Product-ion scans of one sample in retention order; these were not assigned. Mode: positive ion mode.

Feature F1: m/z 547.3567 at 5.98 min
**Weak (<10%)** 273.977 / 359.185 / 364.409 / 431.319 / 467.363 / 518.117 / 528.597
**Strong (>10%)** 300.330 / 475.355 / 481.134 / 487.318 / 488.325 / 529.428 / 530.491 / 532.153 / 538.182 / 538.971 / 541.058

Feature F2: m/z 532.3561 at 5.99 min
**Weak (<10%)** 487.956 / 514.808
**Strong (>10%)** 431.236 / 487.299 / 515.423

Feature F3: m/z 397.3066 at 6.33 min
**Weak (<10%)** 211.158 / 222.986 / 267.171 / 283.162 / 297.244 / 323.335 / 339.306 / 365.165 / 369.354
**Strong (>10%)** 209.143 / 271.255 / 309.208 / 337.317 / 353.212 / 355.294 / 361.336 / 379.254 / 380.263

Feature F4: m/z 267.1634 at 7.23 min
**Weak (<10%)** 171.086 / 185.152 / 193.181 / 223.220 / 235.138 / 239.105
**Strong (>10%)** 123.084 / 169.100 / 183.195 / 197.180 / 203.180 / 207.191 / 209.126 / 211.137 / 221.198 / 225.159 / 231.200 / 249.129

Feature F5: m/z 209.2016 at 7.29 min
**Weak (<10%)** 113.074 / 121.132 / 123.137 / 125.063 / 135.122 / 151.173 / 173.165 / 177.081 / 181.045
**Strong (>10%)** 139.156 / 149.044 / 152.085 / 153.150 / 163.184 / 167.104 / 182.136 / 191.063 / 192.106

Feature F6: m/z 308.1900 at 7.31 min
**Weak (<10%)** 102.129 / 123.088 / 154.197 / 208.190 / 248.192 / 273.250 / 289.329
**Strong (>10%)** 129.058 / 168.112 / 171.112 / 176.100 / 218.107 / 267.115 / 272.290 / 285.098 / 290.242 / 291.204

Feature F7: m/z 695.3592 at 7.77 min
**Weak (<10%)** 459.517 / 507.348 / 606.840 / 625.565 / 635.608 / 638.435 / 639.325 / 656.429 / 659.543 / 665.369 / 678.480 / 692.050
**Strong (>10%)** 637.404 / 651.313 / 652.787 / 677.500 / 686.745 / 687.415

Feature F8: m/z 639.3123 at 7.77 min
**Weak (<10%)** 337.025 / 338.028 / 339.029 / 393.087 / 394.091 / 395.093 / 470.122 / 471.125 / 525.180
**Strong (>10%)** 526.185 / 527.187 / 582.248 / 583.250 / 639.314

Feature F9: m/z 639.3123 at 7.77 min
**Weak (<10%)** 526.200 / 527.200
**Strong (>10%)** 581.532 / 582.369 / 583.219

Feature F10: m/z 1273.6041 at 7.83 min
**Weak (<10%)** 112.999 / 214.200 / 337.021 / 378.039 / 393.088 / 407.933 / 432.826 / 465.207 / 540.227 / 594.632 / 791.325 / 897.288 / 1105.271 / 1224.952 / 1267.324
**Strong (>10%)** 525.179 / 581.245 / 637.308

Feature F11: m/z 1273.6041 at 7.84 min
**Strong (>10%)** 525.188 / 581.267 / 637.355

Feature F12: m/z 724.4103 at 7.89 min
**Strong (>10%)** 200.218 / 299.166 / 428.248 / 454.155 / 519.351 / 546.412 / 618.756 / 625.218 / 635.531 / 637.884 / 638.511 / 641.939 / 664.457 / 666.316 / 675.581 / 690.591 / 706.695 / 707.444

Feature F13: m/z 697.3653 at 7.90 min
**Weak (<10%)** 625.987 / 638.341 / 660.286 / 679.546 / 688.302
**Strong (>10%)** 637.280 / 659.298 / 688.917

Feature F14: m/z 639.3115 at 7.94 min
**Weak (<10%)** 337.026 / 338.028 / 339.030 / 393.087 / 394.091 / 395.092 / 470.123 / 471.126
**Strong (>10%)** 526.184 / 527.187 / 582.248 / 583.250 / 639.314

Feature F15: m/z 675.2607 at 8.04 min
**Weak (<10%)** 540.942 / 545.387 / 569.125 / 590.247 / 639.150 / 656.617
**Strong (>10%)** 459.329 / 460.267 / 461.301 / 462.266 / 603.913 / 615.298 / 617.362 / 618.373 / 619.410 / 657.521 / 658.512 / 666.876

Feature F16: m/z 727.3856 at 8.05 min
**Weak (<10%)** 369.185 / 525.145
**Strong (>10%)** 613.271 / 669.333 / 727.387

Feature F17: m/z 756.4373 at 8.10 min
**Weak (<10%)** 133.086 / 160.799 / 175.091 / 183.022 / 200.896 / 250.822 / 339.815 / 352.830 / 415.410 / 557.206
**Strong (>10%)** 369.184 / 613.270 / 669.333 / 756.435

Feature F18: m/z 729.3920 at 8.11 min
**Weak (<10%)** 142.989 / 155.003 / 177.123 / 260.938 / 370.186 / 371.187 / 409.770 / 469.090 / 558.206 / 613.272 / 630.838 / 729.395
**Strong (>10%)** 369.183 / 614.274 / 615.278 / 669.332 / 670.337 / 671.339

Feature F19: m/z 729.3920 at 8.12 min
**Strong (>10%)** 669.432 / 670.376 / 671.335

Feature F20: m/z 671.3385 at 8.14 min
**Weak (<10%)** 182.030 / 245.094 / 284.113 / 315.126
**Strong (>10%)** 181.026 / 283.110 / 313.121 / 314.124 / 369.184 / 370.187 / 371.189 / 557.207 / 558.211 / 559.214 / 613.270 / 614.274 / 615.276 / 671.339

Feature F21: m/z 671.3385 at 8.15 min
**Weak (<10%)** 369.249 / 370.217 / 558.287 / 559.267
**Strong (>10%)** 613.689 / 614.433 / 615.279

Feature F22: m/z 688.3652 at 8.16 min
**Weak (<10%)** 470.250 / 471.153 / 503.207 / 628.404 / 629.650 / 645.476 / 649.998 / 653.412 / 670.405 / 672.098 / 679.700
**Strong (>10%)** 671.399

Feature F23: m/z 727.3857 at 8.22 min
**Weak (<10%)** 119.926 / 218.821 / 260.144 / 273.892 / 304.976 / 313.117 / 348.869 / 495.599 / 505.691 / 509.038 / 546.488 / 558.560 / 562.030 / 695.319
**Strong (>10%)** 369.182 / 557.202 / 613.270 / 669.334

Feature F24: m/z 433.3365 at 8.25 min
**Weak (<10%)** 133.084 / 133.108 / 134.091 / 136.106 / 163.095 / 164.101 / 190.106 / 191.112 / 192.096 / 204.099 / 372.310 / 415.329
**Strong (>10%)** 162.111 / 163.117 / 205.106 / 206.112 / 223.139 / 373.316

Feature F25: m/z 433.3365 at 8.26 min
**Weak (<10%)** 163.137 / 372.352 / 414.352
**Strong (>10%)** 205.134 / 206.110 / 223.152 / 373.324 / 400.458 / 401.336 / 415.355

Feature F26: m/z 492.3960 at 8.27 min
**Strong (>10%)** 163.016 / 226.755 / 226.769 / 265.220 / 271.717 / 311.296 / 359.150 / 404.368 / 433.273

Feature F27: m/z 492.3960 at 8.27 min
**Weak (<10%)** 362.342 / 372.926 / 393.045 / 415.220 / 431.904 / 432.689 / 433.340 / 434.440 / 447.434 / 456.990 / 464.844 / 473.458 / 476.033 / 483.305 / 484.039
**Strong (>10%)** 474.407 / 475.249 / 492.401

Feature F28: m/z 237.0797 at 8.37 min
**Weak (<10%)** 113.146 / 123.114 / 135.085 / 137.160 / 149.194 / 161.145 / 163.205 / 175.116 / 195.244 / 201.205 / 205.198 / 220.131
**Strong (>10%)** 104.045 / 177.126 / 179.208 / 191.160 / 209.186 / 219.168

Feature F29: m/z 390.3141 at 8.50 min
**Weak (<10%)** 319.309 / 337.337 / 373.180
**Strong (>10%)** 336.339 / 354.346 / 372.282

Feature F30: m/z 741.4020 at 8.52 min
**Weak (<10%)** 309.280 / 310.283 / 369.184 / 389.229 / 401.210 / 523.342 / 571.226 / 599.256
**Strong (>10%)** 170.057 / 219.175 / 220.178 / 283.264 / 303.167 / 521.334 / 522.337 / 627.285 / 683.348

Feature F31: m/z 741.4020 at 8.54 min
**Weak (<10%)** 219.182 / 220.140 / 283.314 / 303.253 / 523.374 / 681.463 / 684.057 / 723.497 / 724.631
**Strong (>10%)** 521.345 / 522.357 / 683.383

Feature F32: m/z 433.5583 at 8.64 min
**Weak (<10%)** 114.066 / 133.107
**Strong (>10%)** 133.083

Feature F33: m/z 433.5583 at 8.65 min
**Weak (<10%)** 114.098 / 223.236 / 416.324
**Strong (>10%)** 133.095 / 415.479

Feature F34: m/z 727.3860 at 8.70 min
**Weak (<10%)** 481.430 / 597.456 / 611.374 / 613.458 / 639.401 / 641.994 / 658.938 / 691.401 / 695.478 / 696.671 / 710.516
**Strong (>10%)** 427.234 / 667.328 / 669.373 / 671.378 / 683.356 / 708.809 / 709.610

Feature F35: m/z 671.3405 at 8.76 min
**Weak (<10%)** 182.030 / 245.094 / 284.114 / 315.126
**Strong (>10%)** 181.027 / 283.110 / 313.121 / 314.124 / 369.184 / 370.187 / 371.189 / 557.208 / 558.211 / 559.214 / 613.270 / 614.274 / 615.277 / 671.340

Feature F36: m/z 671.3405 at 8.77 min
**Weak (<10%)** 369.237 / 370.222 / 558.235 / 559.198 / 653.431
**Strong (>10%)** 613.717 / 614.413 / 615.249

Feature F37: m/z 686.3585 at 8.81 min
**Weak (<10%)** 243.216 / 459.357 / 477.495 / 556.385 / 623.545 / 625.813 / 665.296
**Strong (>10%)** 387.029 / 431.134 / 496.541 / 535.331 / 609.565 / 626.574 / 627.424 / 630.344 / 641.149 / 668.254 / 669.473

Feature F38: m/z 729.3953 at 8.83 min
**Weak (<10%)** 555.359 / 600.582 / 613.168 / 614.280 / 644.069 / 693.439 / 712.600
**Strong (>10%)** 669.289 / 670.473 / 671.359 / 711.565

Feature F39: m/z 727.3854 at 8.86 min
**Weak (<10%)** 310.309 / 371.221 / 577.167 / 583.337 / 626.103 / 635.752 / 668.505 / 670.617 / 691.436
**Strong (>10%)** 555.387 / 597.399 / 639.320 / 667.442 / 669.346 / 704.948 / 709.121 / 710.032 / 710.648

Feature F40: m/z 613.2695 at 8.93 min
**Weak (<10%)** 181.026 / 189.032 / 195.042 / 227.047 / 239.047 / 241.064 / 245.094 / 257.059 / 297.126 / 327.136 / 501.145
**Strong (>10%)** 283.110 / 313.121 / 369.183 / 557.207 / 613.272

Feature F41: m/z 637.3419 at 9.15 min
**Weak (<10%)** 229.100 / 239.084 / 241.063 / 393.088 / 469.158 / 525.161
**Strong (>10%)** 165.032 / 297.126 / 353.189 / 525.223 / 581.284 / 637.344

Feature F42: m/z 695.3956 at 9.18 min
**Weak (<10%)** 353.188
**Strong (>10%)** 581.280 / 637.343 / 695.395

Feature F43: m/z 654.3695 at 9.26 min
**Weak (<10%)** 311.256 / 504.176 / 534.462 / 553.606 / 566.152 / 569.201 / 570.136 / 590.724 / 595.071 / 597.141 / 598.246 / 615.967 / 618.262 / 646.135
**Strong (>10%)** 594.106 / 596.168 / 636.441 / 637.432

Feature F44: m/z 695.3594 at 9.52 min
**Weak (<10%)** 403.305 / 425.055 / 591.402
**Strong (>10%)** 184.095 / 185.051 / 365.122 / 457.326 / 537.021 / 575.317 / 609.866 / 621.333 / 635.174 / 637.359 / 651.335 / 656.732 / 676.788 / 677.644 / 686.637

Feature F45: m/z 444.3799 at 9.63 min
**Weak (<10%)** 144.100 / 225.169 / 257.283 / 267.096 / 295.213 / 313.315 / 344.129 / 359.164 / 363.016 / 367.384 / 376.981 / 385.259 / 408.403
**Strong (>10%)** 342.313 / 343.009 / 370.365 / 426.251 / 427.250

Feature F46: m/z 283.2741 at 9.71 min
**Weak (<10%)** 97.101 / 111.117 / 248.246 / 266.248
**Strong (>10%)** 240.269 / 283.278

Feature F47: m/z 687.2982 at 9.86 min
**Weak (<10%)** 239.048 / 632.246
**Strong (>10%)** 198.993 / 331.087 / 387.150 / 519.112 / 575.175 / 631.238 / 687.301

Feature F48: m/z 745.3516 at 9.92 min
**Weak (<10%)** 148.053 / 153.157 / 186.026 / 203.041 / 210.117 / 253.744 / 260.747 / 325.744 / 359.203 / 540.494 / 629.519 / 649.260
**Strong (>10%)** 387.151 / 631.235 / 687.300 / 745.346

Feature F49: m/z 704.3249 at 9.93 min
**Weak (<10%)** 569.146 / 686.703
**Strong (>10%)** 687.329 / 695.302 / 696.074

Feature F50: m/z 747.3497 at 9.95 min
**Weak (<10%)** 221.191 / 612.939 / 704.708 / 730.742 / 734.862
**Strong (>10%)** 687.358 / 688.402 / 689.355 / 729.683 / 739.139

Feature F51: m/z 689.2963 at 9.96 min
**Weak (<10%)** 198.993 / 239.047 / 331.086 / 332.090 / 520.116 / 575.175 / 631.234
**Strong (>10%)** 200.990 / 333.084 / 387.150 / 388.153 / 389.147 / 521.109 / 576.177 / 577.172 / 632.240 / 633.235 / 689.298

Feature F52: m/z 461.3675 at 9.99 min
**Weak (<10%)** 133.084 / 134.091 / 136.106 / 163.095 / 164.101 / 190.106 / 191.112 / 192.096 / 204.100 / 400.342 / 442.353 / 443.361
**Strong (>10%)** 162.111 / 163.117 / 205.106 / 206.112 / 223.139 / 401.348

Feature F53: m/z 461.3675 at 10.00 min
**Weak (<10%)** 163.133 / 204.121 / 400.396
**Strong (>10%)** 205.127 / 206.122 / 223.161 / 401.359 / 428.345 / 429.322 / 442.402 / 443.376

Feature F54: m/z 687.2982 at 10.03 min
**Weak (<10%)** 147.117 / 239.047 / 245.095
**Strong (>10%)** 198.993 / 331.087 / 387.150 / 519.111 / 575.174 / 631.237 / 687.300

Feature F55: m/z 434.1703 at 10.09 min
**Weak (<10%)** 399.087
**Strong (>10%)** 237.087 / 385.137 / 416.512 / 417.166

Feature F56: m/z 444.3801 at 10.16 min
**Weak (<10%)** 123.062 / 312.240 / 332.258 / 334.311 / 342.223 / 343.005 / 363.291
**Strong (>10%)** 310.315 / 325.354 / 341.077 / 357.054 / 359.269 / 385.211 / 387.030 / 409.341 / 425.772 / 426.469 / 427.323

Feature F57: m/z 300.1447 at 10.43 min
**Weak (<10%)** 123.083 / 147.089 / 155.130 / 169.190 / 187.097 / 198.158 / 212.156 / 215.265 / 230.250 / 240.297 / 241.195 / 242.265 / 244.275 / 265.163 / 272.222
**Strong (>10%)** 258.255 / 282.208 / 283.144

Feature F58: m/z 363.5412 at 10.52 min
**Strong (>10%)** 90.127 / 204.034 / 239.264 / 256.783 / 295.919 / 326.114

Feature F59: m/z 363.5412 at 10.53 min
**Strong (>10%)** 123.135 / 149.020 / 151.117 / 195.173 / 219.032 / 247.052 / 251.157 / 275.283 / 303.102 / 305.236 / 306.114 / 307.182 / 317.225 / 319.151 / 327.323 / 328.284 / 344.714 / 347.686

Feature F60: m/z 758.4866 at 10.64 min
**Weak (<10%)** 219.197 / 639.532 / 697.574 / 701.439
**Strong (>10%)** 281.060 / 374.173 / 429.191 / 503.094 / 505.256 / 673.271 / 698.438 / 699.318 / 700.427 / 702.549 / 723.335 / 739.799 / 740.548 / 741.484

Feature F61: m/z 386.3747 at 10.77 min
**Weak (<10%)** 123.144 / 169.102 / 304.195 / 310.847 / 312.216 / 327.110 / 328.362 / 329.293 / 340.323 / 341.315 / 382.445
**Strong (>10%)** 255.231 / 326.196 / 331.238 / 350.387 / 351.170 / 368.293 / 369.209

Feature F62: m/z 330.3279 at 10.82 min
**Weak (<10%)** 311.321
**Strong (>10%)** 312.315 / 313.290

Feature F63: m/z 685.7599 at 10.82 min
**Weak (<10%)** 354.269 / 367.272
**Strong (>10%)** 366.269 / 685.760

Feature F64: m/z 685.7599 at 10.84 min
**Weak (<10%)** 336.349 / 367.270 / 595.479 / 653.706 / 667.733
**Strong (>10%)** 366.299

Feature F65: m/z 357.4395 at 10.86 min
**Weak (<10%)** 356.294 / 356.352 / 357.148 / 357.303
**Strong (>10%)** 356.434 / 357.440

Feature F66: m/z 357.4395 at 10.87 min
**Strong (>10%)** 255.240 / 297.156 / 310.363 / 311.310 / 339.173

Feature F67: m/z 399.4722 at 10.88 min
**Weak (<10%)** 115.109 / 251.220 / 255.207 / 267.168 / 269.238 / 273.342 / 296.329 / 299.994 / 339.234 / 341.300 / 343.165 / 353.362 / 376.444 / 382.241
**Strong (>10%)** 199.070 / 299.158 / 311.331 / 381.281

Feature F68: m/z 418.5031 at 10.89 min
**Weak (<10%)** 98.976 / 375.448
**Strong (>10%)** 357.439 / 376.457 / 377.460

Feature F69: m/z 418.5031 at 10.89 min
**Weak (<10%)** 97.129 / 111.100 / 197.243 / 329.316 / 331.313 / 341.380 / 356.083 / 361.184 / 362.134 / 375.236 / 381.052 / 382.254 / 383.199 / 412.940
**Strong (>10%)** 360.324 / 376.455 / 400.388 / 401.265

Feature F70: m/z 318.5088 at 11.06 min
**Strong (>10%)** 134.071 / 137.179 / 156.815 / 159.099 / 164.042 / 185.234 / 196.821 / 222.247 / 271.745 / 278.867 / 282.084 / 301.188 / 303.297

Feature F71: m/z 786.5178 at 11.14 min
**Strong (>10%)** 311.306 / 408.237 / 468.228 / 502.258 / 568.319 / 636.520 / 698.652 / 701.173 / 704.406 / 726.414 / 727.266 / 728.597 / 730.132 / 747.972 / 751.307 / 754.558 / 768.385 / 769.574

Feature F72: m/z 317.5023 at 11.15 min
**Strong (>10%)** 123.072 / 156.822 / 201.223 / 203.228 / 205.034 / 235.044 / 257.156 / 259.262 / 271.258 / 272.890 / 275.274 / 297.335

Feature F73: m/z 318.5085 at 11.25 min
**Weak (<10%)** 99.108 / 116.118
**Strong (>10%)** 94.123 / 127.163 / 138.147 / 144.162 / 157.152 / 173.157 / 238.899 / 301.271

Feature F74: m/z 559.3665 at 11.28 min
**Weak (<10%)** 293.254 / 295.290 / 296.828 / 426.797 / 485.400 / 503.121 / 527.364
**Strong (>10%)** 255.182 / 313.220 / 371.340 / 471.413 / 473.177 / 474.328 / 499.247 / 501.214 / 515.401 / 541.346 / 542.484

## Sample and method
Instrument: LTQ Velos ETD
Run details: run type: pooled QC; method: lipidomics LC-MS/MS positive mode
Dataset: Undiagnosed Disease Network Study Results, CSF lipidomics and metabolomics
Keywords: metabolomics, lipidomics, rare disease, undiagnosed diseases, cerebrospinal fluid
